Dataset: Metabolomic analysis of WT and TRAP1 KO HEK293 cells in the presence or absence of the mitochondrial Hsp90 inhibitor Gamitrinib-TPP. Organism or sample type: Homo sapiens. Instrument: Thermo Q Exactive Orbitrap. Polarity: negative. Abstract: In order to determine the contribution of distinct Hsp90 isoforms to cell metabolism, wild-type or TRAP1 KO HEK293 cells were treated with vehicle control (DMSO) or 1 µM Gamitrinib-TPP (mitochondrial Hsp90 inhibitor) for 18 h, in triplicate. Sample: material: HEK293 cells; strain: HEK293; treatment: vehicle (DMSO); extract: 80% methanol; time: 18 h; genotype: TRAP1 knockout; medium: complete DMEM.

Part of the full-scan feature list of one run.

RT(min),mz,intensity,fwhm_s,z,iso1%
16.13,206.030,3.0e4,20,-,-
16.13,155.010,2.9e4,14,-,-
16.16,289.010,1.1e5,18,-,-
16.16,601.012,4.4e4,16,-,-
16.16,414.876,3.5e4,18,-,-
16.16,175.025,3.4e4,25,-,-
16.16,156.895,3.2e4,29,-,-
16.16,265.148,3.0e4,220,-,-
16.16,622.997,2.8e4,13,-,-
16.16,76.970,2.6e4,21,-,-
16.16,274.888,2.6e4,22,-,-
16.16,486.856,2.5e4,11,-,-
16.16,229.954,2.4e4,26,-,-
16.16,314.928,2.3e4,26,-,-
16.18,274.873,1.6e5,29,-,-
16.18,238.870,8.1e4,45,-,-
16.18,194.902,6.4e4,22,-,-
16.18,300.001,4.6e4,20,-,-
16.18,187.098,4.2e4,254,-,-
16.18,194.897,3.1e4,53,-,-
16.18,164.036,2.6e4,247,-,-
16.18,244.986,2.4e4,13,-,-
16.20,126.056,1.3e5,55,-,-
16.20,376.100,5.5e4,16,-,-
16.20,160.044,2.6e4,18,-,-
16.22,114.936,3.0e4,121,-,-
16.22,396.866,2.6e4,54,-,-
16.22,111.031,2.6e4,120,-,-
16.22,124.052,2.4e4,30,-,-
16.24,250.020,6.8e4,22,-,-
16.24,347.919,3.3e4,118,-,-
16.26,191.029,2.5e4,20,-,-
16.29,154.997,3.2e4,122,-,-
16.31,302.001,5.0e4,28,-,-
16.31,194.915,3.2e4,21,-,-
16.31,96.988,3.2e4,260,-,-
16.31,252.885,2.8e4,26,-,-
16.31,172.966,2.7e4,24,-,-
16.31,197.903,2.5e4,40,-,-
16.31,143.010,2.3e4,29,-,-
16.33,230.013,3.7e4,22,-,-
16.33,149.061,2.9e4,239,-,-
16.33,129.970,2.6e4,216,-,-
16.37,172.965,3.0e4,8,-,-
16.40,154.948,3.3e5,67,-,-
16.40,243.075,5.7e4,29,-,-
16.40,95.980,2.5e4,88,-,-
16.42,228.105,4.1e4,33,-,-
16.42,155.947,4.0e4,76,-,-
16.42,185.091,3.7e4,29,-,-
16.42,267.094,2.3e4,18,-,-
16.44,265.057,1.9e5,29,-,-
16.44,241.086,1.9e5,34,-,-
16.44,288.909,1.2e5,58,-,-
16.44,313.186,1.2e5,22,-,-
16.44,309.105,7.6e4,29,-,-
16.44,385.016,5.2e4,29,-,-
16.44,233.031,4.0e4,16,-,-
16.44,369.043,2.5e4,26,-,-
16.46,76.970,2.8e4,13,-,-
16.48,320.063,1.1e5,33,1,19
16.48,347.061,9.7e4,29,-,-
16.48,397.041,9.5e4,30,-,-
16.48,203.057,7.5e4,32,-,-
16.48,321.060,7.4e4,33,-,-
16.48,234.922,5.8e4,67,-,-
16.48,313.931,5.1e4,20,-,-
16.48,212.929,4.2e4,60,-,-
16.48,467.019,2.5e4,17,-,-
16.48,119.040,2.5e4,15,-,-
16.51,235.954,1.4e5,56,-,-
16.51,287.912,4.6e4,58,-,-
16.51,364.890,3.7e4,54,-,-
16.51,145.104,3.4e4,24,-,-
16.51,172.965,3.2e4,51,-,-
16.51,194.915,3.1e4,25,-,-
16.51,451.046,2.7e4,28,-,-
16.53,155.009,3.5e4,65,-,-
16.55,286.912,2.8e5,58,-,-
16.55,145.094,2.9e4,11,-,-
16.57,135.031,4.6e4,9,-,-
16.57,146.096,3.7e4,30,-,-
16.57,76.970,3.4e4,162,-,-
16.57,391.108,3.0e4,22,-,-
16.57,379.030,2.9e4,28,-,-
16.57,411.090,2.7e4,60,-,-
16.59,211.931,5.7e4,56,-,-
16.59,429.064,2.8e4,28,-,-
16.62,140.995,2.8e4,203,-,-
16.64,237.125,7.8e4,247,-,-
16.64,119.039,2.5e4,5,-,-
16.70,224.024,2.6e4,24,-,-
16.77,132.954,3.7e4,228,-,-
16.77,141.023,3.6e4,25,-,-
16.77,139.999,2.5e4,72,-,-
16.79,169.098,8.1e4,255,-,-
16.79,291.028,4.6e4,267,-,-
16.81,234.976,8.8e4,184,-,-
16.81,135.032,4.6e4,13,-,-
16.81,174.988,3.2e4,10,-,-
16.81,268.902,2.4e4,50,-,-
16.84,124.052,2.9e4,50,-,-
16.84,82.030,2.5e4,135,-,-
16.86,170.082,2.4e4,20,-,-
16.90,98.044,3.8e4,61,-,-
16.90,141.023,3.7e4,6,-,-
16.90,254.883,3.1e4,50,-,-
16.90,314.888,2.5e4,40,-,-
16.92,256.111,4.0e4,26,-,-
16.92,277.090,3.2e4,26,-,-
16.92,292.017,2.5e4,34,-,-
16.92,312.900,2.4e4,54,-,-
16.94,233.979,1.1e5,179,1,21
16.94,161.036,2.6e4,39,-,-
16.94,173.097,2.5e4,18,-,-
16.96,292.946,1.6e5,61,-,-
16.96,209.934,1.4e5,64,-,-
16.96,370.869,1.0e5,110,1,25
16.96,347.070,6.0e4,22,-,-
16.96,474.843,3.7e4,39,-,-
16.96,209.081,3.0e4,25,-,-
16.96,372.971,2.9e4,108,-,-
16.96,236.911,2.7e4,44,-,-
16.96,347.216,2.7e4,8,-,-
16.96,430.836,2.4e4,13,-,-
16.99,131.083,2.5e5,27,-,-
16.99,233.925,1.0e5,67,-,-
16.99,174.102,5.2e4,25,-,-
16.99,391.041,4.5e4,25,-,-
16.99,156.944,3.3e4,59,-,-
16.99,156.078,3.0e4,23,-,-
16.99,195.087,2.9e4,21,-,-
16.99,293.891,2.7e4,51,-,-
16.99,343.064,2.4e4,40,-,-
17.01,174.962,7.7e4,81,-,-
17.01,175.954,2.3e4,14,-,-
17.03,271.082,1.4e5,25,-,-
17.03,293.064,1.3e5,27,-,-
17.03,337.111,1.1e5,25,-,-
17.03,369.198,4.1e4,21,-,-
17.03,145.087,3.6e4,208,-,-
17.03,413.023,3.0e4,27,-,-
17.03,119.039,2.3e4,14,-,-
17.05,375.067,6.8e4,28,-,-
17.05,231.063,3.9e4,28,-,-
17.05,419.114,3.8e4,25,-,-
17.05,155.009,3.4e4,46,-,-
17.05,102.031,2.5e4,64,-,-
17.07,214.969,3.8e4,80,-,-
17.07,412.863,2.4e4,6,-,-
17.11,209.009,3.2e4,16,-,-
17.11,310.957,2.9e4,23,-,-
17.11,136.936,2.3e4,40,-,-
17.14,428.838,6.2e4,32,1,44
17.14,352.859,4.3e4,43,-,-
17.14,396.866,2.9e4,30,-,-
17.14,446.849,2.8e4,20,-,-
17.14,252.884,2.6e4,27,-,-
17.14,166.051,2.5e4,47,-,-
17.16,194.915,4.7e4,14,-,-
17.16,176.895,3.0e4,21,-,-
17.18,391.021,5.4e4,414,-,-
17.20,151.061,4.3e4,374,-,-
17.20,134.025,2.6e4,115,-,-
17.22,194.897,5.9e4,22,-,-
17.22,171.041,2.8e4,235,-,-
17.25,124.041,2.1e5,372,-,-
17.25,134.895,4.1e4,31,-,-
17.25,156.042,3.0e4,157,-,-
17.25,220.887,2.6e4,110,-,-
17.27,350.861,3.1e5,33,1,27
17.27,274.881,1.6e5,31,-,-
17.27,270.889,1.0e5,29,-,-
17.27,274.873,9.4e4,52,-,-
17.27,97.030,3.3e4,69,-,-
17.29,117.929,2.3e5,37,-,-
17.29,114.934,9.9e4,39,-,-
17.29,118.927,5.4e4,36,-,-
17.29,172.062,3.7e4,295,-,-
17.29,316.889,2.9e4,77,-,-
17.29,197.895,2.9e4,43,-,-
17.29,430.836,2.9e4,16,-,-
17.29,119.039,2.8e4,17,-,-
17.29,182.046,2.6e4,77,-,-
17.31,194.898,4.7e4,10,-,-
17.31,216.854,4.3e4,20,-,-
17.31,122.033,2.4e4,63,-,-
17.33,110.025,1.4e5,488,-,-
17.33,275.880,3.0e4,18,-,-
17.35,304.057,6.8e4,16,-,-
17.35,408.891,5.0e4,83,-,-
17.35,424.049,4.8e4,14,-,-
17.35,314.928,2.9e4,60,-,-
17.35,125.044,2.4e4,143,-,-
17.38,419.988,1.4e5,16,1,24
17.38,440.022,1.0e5,14,-,-
17.38,483.986,9.0e4,14,-,-
17.38,320.043,8.0e4,20,-,-
17.38,320.047,6.4e4,13,-,-
17.38,418.040,4.9e4,17,-,-
17.38,356.898,2.9e4,68,-,-
17.38,71.014,2.7e4,247,-,-
17.38,203.023,2.4e4,12,-,-
17.40,240.052,2.7e5,17,-,-
17.40,424.036,1.0e5,20,1,25
17.40,138.988,3.7e4,226,-,-
17.40,284.041,2.6e4,14,-,-
17.40,477.977,2.4e4,12,-,-
17.42,364.027,1.4e5,14,-,-
17.42,462.004,1.1e5,17,-,-
17.42,358.019,7.8e4,14,-,-
17.42,88.012,5.3e4,377,-,-
17.42,386.009,4.8e4,13,-,-
17.42,446.030,4.4e4,14,-,-
17.42,198.955,3.7e4,125,-,-
17.42,641.138,3.6e4,9,-,-
17.42,423.040,3.3e4,18,-,-
17.42,505.967,3.1e4,13,-,-
17.42,380.001,2.8e4,13,-,-
17.44,80.018,4.4e4,16,-,-
17.44,216.052,4.3e4,17,-,-
17.44,380.030,3.0e4,9,-,-
17.44,111.031,3.0e4,85,-,-
17.44,468.011,2.7e4,13,-,-
17.44,501.018,2.6e4,16,-,-
17.46,502.014,1.0e5,21,1,27
17.46,141.011,4.6e4,77,-,-
17.46,241.055,3.6e4,14,-,-
17.46,117.031,3.1e4,309,-,-
17.46,144.981,2.6e4,178,-,-
17.46,196.062,2.6e4,21,-,-
17.46,136.008,2.6e4,139,-,-
17.46,102.031,2.4e4,75,-,-
17.46,244.986,2.3e4,14,-,-
17.49,135.032,3.9e4,39,-,-
17.49,190.015,3.4e4,207,-,-
17.51,173.009,2.9e4,38,-,-
17.53,258.921,4.9e4,159,-,-
17.53,141.023,3.7e4,25,-,-
17.53,356.910,3.1e4,142,-,-
17.53,90.011,2.5e4,94,-,-
17.53,168.067,2.5e4,54,-,-
17.55,140.977,2.4e4,12,-,-
17.57,260.910,2.6e4,58,-,-
17.62,161.036,3.0e4,100,-,-
17.62,122.033,2.4e4,90,-,-
17.64,194.915,3.4e4,7,-,-
17.64,238.911,2.3e4,91,-,-
17.66,278.932,4.7e4,128,-,-
17.66,294.881,2.7e4,82,-,-
17.68,390.869,5.9e4,79,-,-
17.68,135.032,4.4e4,36,-,-
17.68,141.023,3.9e4,22,-,-
17.68,314.888,3.2e4,67,-,-
17.68,172.965,3.0e4,32,-,-
17.73,154.948,3.1e5,12,-,-
17.73,408.880,6.8e4,56,-,-
17.73,141.011,4.0e4,20,-,-
17.73,236.911,3.6e4,66,-,-
17.73,172.970,2.9e4,24,-,-
17.73,248.974,2.7e4,33,-,-
17.73,252.884,2.4e4,25,-,-
17.75,348.912,1.4e5,79,-,-
17.75,492.654,3.0e4,9,-,-
17.75,310.957,2.9e4,89,-,-
17.75,342.979,2.9e4,157,-,-
17.75,95.980,2.5e4,44,-,-
17.75,312.823,2.4e4,103,-,-
17.77,313.891,4.8e4,66,-,-
17.79,253.924,1.0e5,82,1,24
17.79,254.921,8.0e4,78,-,-
17.79,235.914,5.1e4,77,-,-
17.79,332.899,3.8e4,65,-,-
17.79,205.072,2.7e4,172,-,-
17.81,312.892,2.8e5,81,-,-
17.81,426.890,5.5e4,67,-,-
17.84,418.902,4.6e4,89,-,-
17.86,343.064,2.4e4,89,-,-
17.88,172.952,3.1e4,15,-,-
17.95,154.948,3.3e5,13,-,-
17.95,430.836,2.9e4,56,-,-
17.97,331.902,5.4e4,54,-,-
17.97,284.268,2.6e4,88,-,-
17.97,349.912,2.5e4,49,-,-
17.99,196.976,6.7e4,17,-,-
18.06,276.932,7.0e4,171,-,-
18.06,200.912,2.8e4,85,-,-
18.06,98.044,2.8e4,100,-,-
18.08,116.973,1.2e5,243,-,-
18.08,338.897,4.6e4,135,-,-
18.08,480.829,2.5e4,51,-,-
18.08,234.983,2.5e4,95,-,-
18.10,416.876,2.4e4,78,-,-
18.12,196.971,2.5e4,81,-,-
18.19,269.942,1.2e5,91,-,-
18.19,370.869,1.1e5,89,1,27
18.19,337.899,6.4e4,95,-,-
18.19,562.860,4.9e4,68,-,-
18.19,302.001,3.9e4,77,-,-
18.19,172.966,3.1e4,36,-,-
18.21,137.941,2.1e5,85,-,-
18.21,292.892,1.3e5,93,-,-
18.21,314.928,3.6e4,87,-,-
18.21,475.843,2.7e4,78,-,-
18.21,352.938,2.5e4,91,-,-
18.23,118.970,4.7e4,242,-,-
18.26,412.863,3.0e4,95,-,-
18.26,139.938,2.9e4,85,-,-
18.26,307.080,2.8e4,87,-,-
18.26,136.949,2.6e4,81,-,-
18.28,335.903,6.2e4,115,-,-
18.28,152.047,2.9e4,179,-,-
18.30,484.880,1.4e5,85,-,-
18.30,162.956,6.5e4,82,-,-
18.30,155.947,4.3e4,91,-,-
18.30,155.009,3.5e4,83,-,-
18.30,119.039,2.6e4,36,-,-
18.30,500.905,2.5e4,53,-,-
18.32,336.899,2.4e5,117,-,-
18.32,166.055,3.4e4,272,-,-
18.32,172.966,3.4e4,15,-,-
18.32,159.103,2.8e4,275,-,-
18.32,143.992,2.4e4,82,-,-
18.34,360.935,3.6e4,134,-,-
18.37,407.902,1.3e5,93,-,-
18.37,254.961,1.3e5,220,-,-
18.37,414.876,6.2e4,83,-,-
18.37,336.965,4.6e4,121,-,-
18.39,486.877,2.9e4,74,-,-
18.39,434.929,2.9e4,100,-,-
18.39,89.027,2.5e4,23,-,-
18.41,164.952,2.8e4,79,-,-
18.43,470.895,5.1e4,89,-,-
18.43,134.025,2.3e4,38,-,-
18.48,184.938,9.8e4,86,-,-
18.48,141.012,4.8e4,74,-,-
18.48,186.934,4.1e4,89,-,-
18.48,172.951,3.9e4,53,-,-
18.48,135.031,3.4e4,24,-,-
18.48,154.995,3.4e4,335,-,-
18.48,411.090,2.7e4,86,-,-
18.48,156.944,2.6e4,86,-,-
18.48,442.873,2.4e4,90,-,-
18.50,364.961,9.2e4,139,-,-
18.50,186.518,5.4e4,81,-,-
18.50,345.016,4.8e4,83,-,-
18.50,494.867,2.8e4,117,-,-
18.52,408.902,6.4e4,69,-,-
18.54,310.902,2.7e5,93,-,-
18.54,474.843,6.3e4,81,-,-
18.54,396.866,5.3e4,86,-,-
18.54,347.919,4.4e4,86,-,-
18.54,485.880,4.2e4,74,-,-
18.54,293.891,3.8e4,87,-,-
18.54,172.965,3.0e4,15,-,-
18.54,224.024,2.8e4,87,-,-
18.54,358.904,2.6e4,65,-,-
18.56,141.023,4.2e4,33,-,-
18.56,167.957,2.6e4,29,-,-
18.59,158.989,3.1e4,246,-,-
18.59,512.877,2.4e4,91,-,-
18.63,328.925,1.6e5,121,-,-
18.63,136.943,2.7e4,82,-,-
18.65,181.010,1.5e5,222,-,-
18.67,388.892,7.0e4,120,1,22
18.67,466.870,3.2e4,89,-,-
18.67,220.945,2.7e4,106,-,-
18.70,110.940,6.4e4,79,-,-
18.70,135.031,3.1e4,24,-,-
18.72,250.948,5.2e4,111,-,-
18.72,119.039,2.9e4,28,-,-
18.72,254.883,2.7e4,90,-,-
18.72,187.516,2.3e4,53,-,-
18.74,172.965,3.2e4,23,-,-
18.76,218.964,4.0e4,184,-,-
18.76,430.835,2.3e4,7,-,-
18.78,222.028,6.5e4,120,-,-
18.78,430.874,4.4e4,220,-,-
18.78,557.177,3.5e4,15,-,-
18.78,287.912,3.4e4,82,-,-
18.78,207.009,2.8e4,113,-,-
18.78,212.929,2.7e4,91,-,-
18.81,534.888,4.1e4,82,-,-
18.81,449.106,2.9e4,15,-,-
18.83,238.994,2.4e4,57,-,-
18.85,234.922,5.5e4,90,-,-
18.85,340.924,5.5e4,99,-,-
18.85,286.974,3.4e4,30,-,-
18.85,364.889,2.6e4,29,-,-
18.87,488.906,6.1e4,100,-,-
18.90,292.959,8.0e4,120,-,-
18.90,299.002,8.0e4,141,-,-
18.90,452.939,2.8e4,100,-,-
18.92,141.023,4.7e4,24,-,-
18.92,155.009,3.5e4,11,-,-
18.92,119.040,2.8e4,13,-,-
18.94,137.004,1.5e5,135,-,-
18.94,311.902,5.6e4,91,-,-
18.94,334.969,4.2e4,138,-,-
18.94,180.018,3.9e4,87,-,-
